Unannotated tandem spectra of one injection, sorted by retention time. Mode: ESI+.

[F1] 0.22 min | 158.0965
158.0965[67] 153.9564[6] 146.9614[10] 141.0183[7] 135.9453[9] 129.9791[4] 128.9509[16] 125.9613[4] 125.0027[100] 111.9688[8]
107.9507[3] 106.9924[40] 97.0081[61] 95.0862[2] 95.0495[5] 90.9482[6] 88.9689[5] 88.9529[3] 78.9977[13] 72.9379[10]
72.0452[2] 71.9299[2] 70.9426[5] 55.9352[60] 54.9477[3] 53.0393[7]

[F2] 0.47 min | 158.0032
158.0037[2] 153.9557[4] 146.9615[6] 135.9456[6] 129.9791[5] 128.9510[10] 125.9615[3] 125.0028[100] 112.0760[3] 111.9688[9]
106.9925[47] 97.0082[61] 95.0495[5] 90.9483[3] 88.9690[3] 88.9531[3] 78.9977[14] 72.9380[6] 70.9426[6] 55.9353[38]
54.9477[3] 53.0395[7]

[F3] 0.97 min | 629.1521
629.1525[29] 337.0619[100] 315.0797[14] 279.0564[8] 247.0658[2] 233.0507[3] 221.0876[2] 204.0247[12] 203.0769[4] 178.0085[3]
175.0454[2] 160.0610[2] 160.0350[3] 146.0188[3] 138.0521[4] 132.0033[10] 62.9825[5]

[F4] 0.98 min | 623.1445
623.1352[39] 560.3693[5] 448.1089[4] 331.0529[100] 305.0666[13] 287.0554[30] 269.0432[10] 261.0768[6] 243.0656[12] 225.0554[17]
223.2534[4] 164.0230[8] 138.0442[4] 125.1081[6] 56.9657[33]

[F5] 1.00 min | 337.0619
337.0620[100] 333.1949[2] 279.0576[10] 268.2193[2] 261.0459[2] 233.0521[4] 221.0876[2] 217.0563[2] 204.0245[13] 203.0772[6]
178.0089[4] 175.0462[5] 164.0285[2] 157.9525[2] 146.0190[6] 138.0526[4] 132.0037[15] 118.0427[2] 111.0164[2] 72.0816[3]
68.9736[2] 62.9825[5]

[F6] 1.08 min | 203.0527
203.0524[100] 160.0603[6] 158.1296[5] 116.0712[16] 99.0217[5] 72.0451[9] 70.0660[14] 60.0454[13]

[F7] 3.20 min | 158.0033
158.0029[2] 146.9614[3] 135.9453[2] 128.9512[4] 125.0028[100] 111.9690[7] 106.9925[44] 97.0082[64] 95.0862[2] 95.0497[4]
88.9532[3] 78.9977[15] 70.9425[4] 55.9353[17] 54.9476[2] 53.0396[6]

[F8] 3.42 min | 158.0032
146.9612[3] 141.0009[2] 135.9458[3] 129.9792[3] 128.9512[4] 125.0029[100] 111.9689[8] 106.9925[47] 97.0082[64] 95.0497[3]
88.9529[2] 78.9978[14] 72.9380[3] 70.9425[4] 55.9353[15] 54.9478[2] 53.0395[7]

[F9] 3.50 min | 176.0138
176.0137[12] 158.0032[21] 148.0188[3] 146.9613[6] 135.9454[5] 130.0656[2] 128.9512[10] 125.0029[100] 106.9925[45] 102.0555[4]
97.0082[42] 90.9483[2] 88.9690[3] 78.9977[11] 56.0502[2] 55.9353[15]

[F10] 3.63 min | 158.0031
158.0029[2] 146.9614[3] 141.0004[3] 135.9454[2] 129.9793[3] 128.9507[4] 125.0028[100] 111.9689[6] 106.9924[44] 97.0082[65]
95.0497[5] 90.9484[2] 88.9531[3] 78.9977[12] 72.9380[2] 70.9425[4] 55.9353[14] 54.9477[3] 53.0395[7]

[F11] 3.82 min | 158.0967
158.0966[48] 153.9560[3] 146.9617[4] 141.0184[4] 141.0007[2] 135.9457[4] 129.9793[3] 128.9512[7] 125.9613[2] 125.0028[100]
112.0765[2] 111.9688[8] 106.9924[47] 97.0082[69] 95.0497[4] 90.9484[2] 88.9692[2] 78.9978[13] 72.9381[5] 70.9425[4]
55.9353[24] 54.9478[2] 53.0395[6]

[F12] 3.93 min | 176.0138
176.0137[15] 158.0030[24] 153.9562[4] 148.0189[2] 146.9615[7] 135.9453[4] 130.0651[3] 128.9512[9] 125.0028[100] 107.9512[3]
106.9924[51] 102.0557[3] 97.0082[46] 88.9690[3] 78.9977[12] 72.9380[4] 55.9353[18]

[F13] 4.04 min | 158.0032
158.0031[2] 146.9617[5] 141.0181[2] 135.9458[3] 129.9789[5] 128.9511[6] 125.9611[3] 125.0028[100] 111.9687[8] 106.9924[51]
97.0082[70] 95.0498[4] 90.9483[2] 88.9531[3] 78.9978[16] 72.9379[3] 70.9426[5] 55.9353[20] 54.9478[2] 53.0395[7]

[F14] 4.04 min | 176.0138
176.0139[12] 158.0031[22] 148.0192[2] 146.9616[8] 135.9456[7] 130.0655[3] 128.9508[10] 125.0028[100] 106.9925[45] 102.0557[4]
97.0082[44] 90.9484[3] 88.9690[3] 78.9979[12] 72.9378[3] 55.9353[19]

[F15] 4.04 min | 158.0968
158.0966[41] 153.9560[3] 146.9616[4] 141.0185[2] 135.9455[3] 129.9793[2] 128.9510[7] 125.0028[100] 111.9688[8] 107.9510[2]
106.9924[41] 97.0082[59] 95.0497[3] 90.9483[3] 78.9978[13] 72.9379[5] 70.9425[4] 55.9353[24] 53.0395[5]

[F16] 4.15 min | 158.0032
158.0032[2] 141.0180[2] 135.9454[4] 128.9512[3] 125.0028[100] 112.0765[2] 111.9691[5] 106.9924[44] 97.0082[60] 95.0497[3]
78.9977[14] 72.9378[4] 70.9426[2] 55.9353[17] 54.9478[2] 53.0394[4]

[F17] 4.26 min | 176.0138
176.0135[14] 159.0638[3] 158.0597[4] 158.0031[25] 153.9559[2] 148.0186[3] 146.9617[3] 131.0691[3] 130.0650[9] 128.9511[5]
125.0028[100] 106.9924[47] 102.0554[5] 97.0082[46] 78.9978[11] 55.9353[9]

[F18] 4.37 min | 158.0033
158.0041[3] 148.0186[3] 141.0178[2] 130.0654[7] 128.9511[2] 125.0028[100] 113.0298[11] 112.0760[3] 112.0219[6] 106.9924[47]
97.0082[63] 78.9977[15] 70.0659[4] 55.9353[8] 53.0395[3]

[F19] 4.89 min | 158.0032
158.0034[2] 148.0183[7] 130.0656[4] 130.0081[6] 125.0028[100] 120.0238[4] 112.1122[2] 112.0756[2] 106.9924[46] 97.0082[63]
95.0860[14] 78.9978[14] 67.0549[2] 58.0660[2] 55.9352[6]

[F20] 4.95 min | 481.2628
481.2629[100] 439.1915[6] 184.0734[9] 104.1077[13] 86.0972[11] 67.9273[18]

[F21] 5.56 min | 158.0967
158.0966[100] 148.0184[13] 141.0181[4] 130.0658[2] 130.0082[9] 125.0028[92] 120.0236[5] 117.9599[2] 112.1128[2] 112.0762[3]
106.9924[43] 97.0082[64] 93.0370[3] 78.9977[13] 76.9336[2] 72.0453[2] 58.0658[3] 55.9352[3]

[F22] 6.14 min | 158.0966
158.0966[100] 148.0185[10] 141.0184[8] 140.0706[3] 130.0653[3] 130.0082[8] 125.0028[88] 120.0240[8] 112.0761[4] 106.9925[41]
97.0082[56] 95.0860[2] 95.0497[2] 78.9976[11] 70.0659[2] 58.0659[2] 55.9351[2]

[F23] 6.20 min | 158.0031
148.0186[13] 141.0182[4] 130.0084[11] 125.0029[100] 120.0241[8] 112.0762[2] 106.9925[47] 97.0082[67] 78.9977[17] 68.9456[3]
68.0863[2] 60.9876[2] 55.9353[4] 53.0396[2]

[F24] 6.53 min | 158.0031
158.0041[4] 148.0190[14] 141.0186[5] 130.0659[2] 130.0082[15] 125.0028[100] 120.0237[11] 106.9925[52] 97.0082[72] 78.9977[17]
68.9477[3] 58.0660[2] 56.0504[2] 55.9354[4]

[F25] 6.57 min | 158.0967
158.0966[100] 148.0186[15] 141.0186[5] 130.0656[2] 130.0078[11] 125.0029[94] 120.0240[8] 117.9598[2] 112.0757[3] 106.9925[46]
97.0083[70] 78.9977[13] 69.0815[2] 55.9353[4] 53.0396[2]

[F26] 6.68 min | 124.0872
124.0872[100] 112.0398[46] 96.0451[23] 68.0502[13]

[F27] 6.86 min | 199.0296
199.0288[3] 176.0135[21] 158.9617[3] 158.0031[56] 148.0186[10] 146.9617[4] 135.9454[3] 130.0080[7] 128.9510[5] 125.0028[100]
120.0242[2] 106.9925[54] 100.0763[5] 97.0082[32] 78.9977[14] 74.0972[30] 72.0452[4] 55.9353[6] 55.0552[3]

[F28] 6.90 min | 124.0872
124.0873[100] 112.0399[50] 96.0537[12] 96.0451[20] 86.9326[12]

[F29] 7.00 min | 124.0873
124.0874[100] 112.0396[67] 96.0449[31] 78.9861[9]

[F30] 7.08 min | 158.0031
158.0028[3] 148.0189[16] 141.0181[2] 140.0712[2] 130.0082[10] 125.0028[100] 120.0241[8] 112.0763[2] 106.9925[47] 97.0082[64]
95.0862[3] 78.9978[18] 69.0402[2] 55.9354[2]

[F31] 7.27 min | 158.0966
158.0966[100] 148.0184[13] 141.0187[8] 131.0824[2] 130.0080[9] 125.0028[90] 120.0239[10] 112.0763[2] 106.9924[47] 102.0133[2]
97.0082[61] 95.0863[3] 78.9979[16] 61.8844[2] 55.9352[4]

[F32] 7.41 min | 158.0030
158.0032[2] 148.0184[13] 141.0184[5] 130.0079[11] 129.9999[2] 125.0028[100] 120.0239[6] 112.0760[3] 106.9925[45] 97.0081[73]
78.9977[15]

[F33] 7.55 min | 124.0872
124.0872[100] 112.0398[48] 96.0450[32] 92.0552[8]

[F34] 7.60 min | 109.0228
81.0709[41] 68.0503[38] 67.0550[100]

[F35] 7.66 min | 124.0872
124.0871[100] 112.0400[45] 96.0447[22] 68.9140[8] 61.9469[8]

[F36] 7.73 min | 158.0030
148.0186[14] 141.0182[4] 130.0083[12] 125.0029[100] 120.0241[8] 112.1129[2] 112.0760[3] 106.9925[48] 102.0918[2] 97.0082[72]
78.9977[13] 55.9352[5] 53.0394[2]

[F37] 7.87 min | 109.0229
68.0504[42] 67.0549[100]

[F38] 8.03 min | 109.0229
87.0048[34] 81.0710[45] 72.9378[46] 68.0503[52] 67.0551[100] 52.9896[32]

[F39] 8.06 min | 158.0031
158.0032[3] 148.0186[13] 141.0176[3] 130.0083[11] 125.0029[100] 120.0240[8] 112.1133[2] 112.0760[3] 106.9925[49] 102.0918[2]
97.0082[71] 78.9978[15] 69.0412[2] 58.0660[3] 55.9353[3]

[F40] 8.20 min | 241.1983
241.1986[19] 200.2012[7] 125.0503[5] 116.0529[17] 93.0373[100] 81.0706[4] 75.0269[34] 67.0549[7] 57.0709[4]

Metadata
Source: Mus musculus
Mass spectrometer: Q Exactive
Preparation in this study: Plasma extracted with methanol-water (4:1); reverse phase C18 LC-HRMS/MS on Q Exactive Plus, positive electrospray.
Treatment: prebiotic
Material: blood plasma
Health: healthy
Strain: C57Bl/6j
Method: C18 positive, Q Exactive Plus
Extract: methanol-water (4:1)
Project: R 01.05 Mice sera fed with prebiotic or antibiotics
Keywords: C57Bl/6, Mice, plasma
